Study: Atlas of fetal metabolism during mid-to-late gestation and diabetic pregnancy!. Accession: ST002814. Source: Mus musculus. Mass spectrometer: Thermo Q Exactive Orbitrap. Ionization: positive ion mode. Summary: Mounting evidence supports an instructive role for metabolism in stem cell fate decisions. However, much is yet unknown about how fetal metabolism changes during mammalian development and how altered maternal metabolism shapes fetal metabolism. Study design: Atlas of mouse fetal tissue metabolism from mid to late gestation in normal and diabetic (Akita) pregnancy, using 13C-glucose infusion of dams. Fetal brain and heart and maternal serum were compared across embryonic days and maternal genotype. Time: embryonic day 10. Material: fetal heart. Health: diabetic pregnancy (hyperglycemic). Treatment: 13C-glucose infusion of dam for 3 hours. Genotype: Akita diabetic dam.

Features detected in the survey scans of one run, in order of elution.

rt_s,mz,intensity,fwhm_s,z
564,162.0393,3.5e4,20,-
564,142.0860,3.0e4,444,-
564,404.1110,2.3e4,20,-
564,160.0349,2.2e4,13,-
564,504.3220,1.9e4,46,-
564,209.9923,1.9e4,13,-
564,273.9534,1.4e4,49,-
564,201.1119,1.4e4,253,-
564,244.1897,1.2e4,569,-
564,293.0968,1.2e4,43,-
564,260.1275,1.2e4,76,-
564,422.1213,1.2e4,16,-
564,296.2573,1.1e4,66,-
564,263.2360,1.0e4,46,-
564,200.2006,1.0e4,59,-
564,264.1584,9.8e3,148,-
564,133.0969,9.6e3,20,-
564,198.0507,9.5e3,20,-
564,404.2053,8.3e3,33,-
564,316.2833,7.8e3,26,-
564,318.1537,7.7e3,40,-
567,226.0551,1.6e5,26,-
567,584.0871,1.2e5,20,1
567,405.0079,6.6e4,20,-
567,358.8747,5.5e4,39,-
567,586.0935,4.6e4,20,-
567,256.9269,4.2e4,49,-
567,212.1743,4.1e4,26,-
567,198.0270,3.3e4,16,-
567,222.0603,3.2e4,20,-
567,278.0182,3.1e4,20,-
567,589.1036,3.0e4,16,-
567,375.9945,2.4e4,16,-
567,273.0473,1.9e4,13,-
567,665.0370,1.8e4,16,-
567,380.9498,1.6e4,13,-
567,205.1179,1.6e4,23,-
567,139.0499,1.5e4,369,-
567,502.9845,1.4e4,13,-
567,592.0523,1.2e4,13,-
567,262.1429,1.2e4,247,-
567,217.0450,1.1e4,23,-
567,180.1014,1.1e4,285,-
567,158.0961,1.0e4,495,-
567,92.0709,9.4e3,184,-
567,384.2197,8.8e3,214,-
567,142.1223,8.0e3,194,-
567,288.2522,7.5e3,33,-
570,427.0938,2.0e5,20,1
570,212.1278,1.5e5,49,1
570,590.1071,6.8e4,20,1
570,231.0104,6.4e4,33,-
570,587.0969,5.2e4,20,1
570,422.0346,4.9e4,20,-
570,276.1949,4.7e4,651,-
570,185.0188,3.9e4,20,-
570,337.1705,3.3e4,20,-
570,171.0285,3.2e4,16,-
570,449.0754,2.9e4,23,-
570,436.8643,2.8e4,59,-
570,240.0704,2.7e4,20,-
570,212.0684,2.6e4,30,-
570,589.0424,2.5e4,20,1
570,343.1909,2.4e4,16,-
570,420.1056,2.1e4,20,-
570,205.1541,2.0e4,16,-
570,366.0950,1.9e4,13,-
570,595.0622,1.6e4,16,-
570,208.0349,1.5e4,43,-
570,256.8981,1.5e4,66,-
570,246.9844,1.2e4,33,-
570,550.8189,1.1e4,46,-
570,173.1361,1.1e4,546,-
570,118.1002,9.0e3,282,-
570,213.1117,8.2e3,50,-
570,251.0290,7.5e3,23,-
570,354.2836,7.2e3,23,-
574,278.9089,3.9e4,53,-
574,183.0286,3.4e4,26,-
574,165.0179,3.4e4,19,-
574,246.1328,2.1e4,434,-
574,168.1226,1.8e4,579,-
574,87.0920,1.8e4,19,-
574,257.1681,1.5e4,526,-
574,252.9923,9.5e3,26,-
574,76.0762,9.2e3,16,-
574,353.2057,6.9e3,36,-
577,183.0397,1.8e5,23,-
577,364.0639,1.2e5,16,1
577,240.1416,5.7e4,616,-
577,159.0397,2.7e4,20,-
577,214.9704,2.2e4,43,-
577,373.9100,2.2e4,66,-
577,538.0816,1.7e4,16,-
577,327.5955,1.6e4,13,-
577,416.8713,1.4e4,56,-
577,321.0567,1.3e4,13,-
577,369.0808,1.3e4,16,-
577,191.1637,1.1e4,546,-
577,218.1016,9.9e3,169,-
577,415.2096,8.4e3,139,-
577,190.1434,7.9e3,148,-
580,178.0536,2.3e5,16,-
580,134.0446,1.7e5,20,-
580,179.0570,1.3e5,20,-
580,199.0333,5.7e4,36,-
580,135.0479,4.6e4,20,-
580,180.0603,4.6e4,20,-
580,136.0512,3.8e4,16,-
580,367.0740,2.7e4,16,-
580,200.0351,2.4e4,16,-
580,386.0456,2.2e4,20,-
580,280.1131,1.9e4,16,-
580,303.0462,1.6e4,29,-
580,201.0393,1.5e4,13,-
580,394.1879,9.5e3,131,-
580,232.1172,8.9e3,237,-
580,297.1586,7.6e3,84,-
584,278.0626,1.9e5,19,1
584,283.0180,1.5e5,19,1
584,261.0362,1.1e5,19,1
584,284.0827,1.1e5,16,-
584,289.0380,7.9e4,16,-
584,319.1125,7.8e4,16,-
584,508.0015,7.7e4,30,1
584,267.0561,6.4e4,16,-
584,225.0153,5.9e4,16,-
584,243.0256,4.8e4,16,-
584,281.0726,4.5e4,16,-
584,286.0279,3.1e4,16,-
584,264.0464,3.0e4,26,-
584,231.0355,2.9e4,16,-
584,218.0286,2.8e4,20,-
584,250.1279,2.8e4,19,-
584,249.0455,2.5e4,16,-
584,172.0964,2.5e4,579,-
584,242.6410,2.2e4,19,-
584,357.9327,2.0e4,86,-
584,282.0960,1.5e4,46,-
584,452.8415,1.3e4,46,-
584,529.9844,1.2e4,30,-
584,270.0811,1.1e4,16,-
584,189.1786,9.8e3,59,-
584,150.0758,9.8e3,251,-
584,494.1051,9.6e3,13,-
584,170.1284,8.5e3,201,-
584,118.0719,8.0e3,164,-
584,336.1919,7.4e3,26,-
584,211.1689,7.3e3,53,-
587,175.1437,2.0e5,20,1
587,211.0347,1.9e5,20,1
587,375.1133,4.7e4,20,-
587,212.1743,4.5e4,17,-
587,131.1177,3.6e4,30,-
587,277.1020,3.5e4,17,-
587,193.0238,2.5e4,20,-
587,478.8335,2.0e4,50,-
587,402.9762,1.5e4,13,-
587,570.9970,1.3e4,33,-
587,221.1484,1.1e4,17,-
587,187.0960,1.1e4,260,-
587,330.0719,9.7e3,39,-
587,373.0491,7.8e3,17,-
587,406.2210,7.2e3,161,-
590,276.1545,1.3e5,16,-
590,240.9242,1.1e5,66,-
590,304.1604,9.9e4,16,-
590,210.0393,9.4e4,20,-
590,157.0240,6.7e4,20,-
590,380.8566,2.3e4,43,-
590,161.0917,2.1e4,36,-
590,298.1364,1.7e4,13,-
590,227.2113,1.0e4,556,-
590,167.0447,9.9e3,13,-
590,233.0163,9.6e3,13,-
590,390.0949,6.7e3,13,-
593,332.0526,6.0e4,73,1
593,74.0969,3.4e4,46,-
593,316.9600,2.3e4,60,-
593,158.9216,2.2e4,66,-
593,351.0674,1.6e4,23,-
593,379.9146,1.5e4,37,-
593,297.9155,1.4e4,30,-
593,99.0555,1.0e4,275,-
593,447.3453,7.2e3,20,-
593,198.0067,6.4e3,23,-
597,305.0968,2.6e5,17,1
597,452.0116,2.1e4,49,-
597,300.9827,1.9e4,63,-
597,268.0806,1.7e4,50,-
597,217.9492,1.5e4,30,-
597,684.2536,1.4e4,17,-
597,458.8596,1.4e4,53,-
597,234.0967,1.3e4,26,-
597,300.8907,1.1e4,27,-
597,549.9884,1.1e4,53,-
597,278.8798,8.6e3,20,-
597,245.1488,8.1e3,150,-
597,136.0754,7.3e3,20,-
600,142.9478,1.5e5,53,-
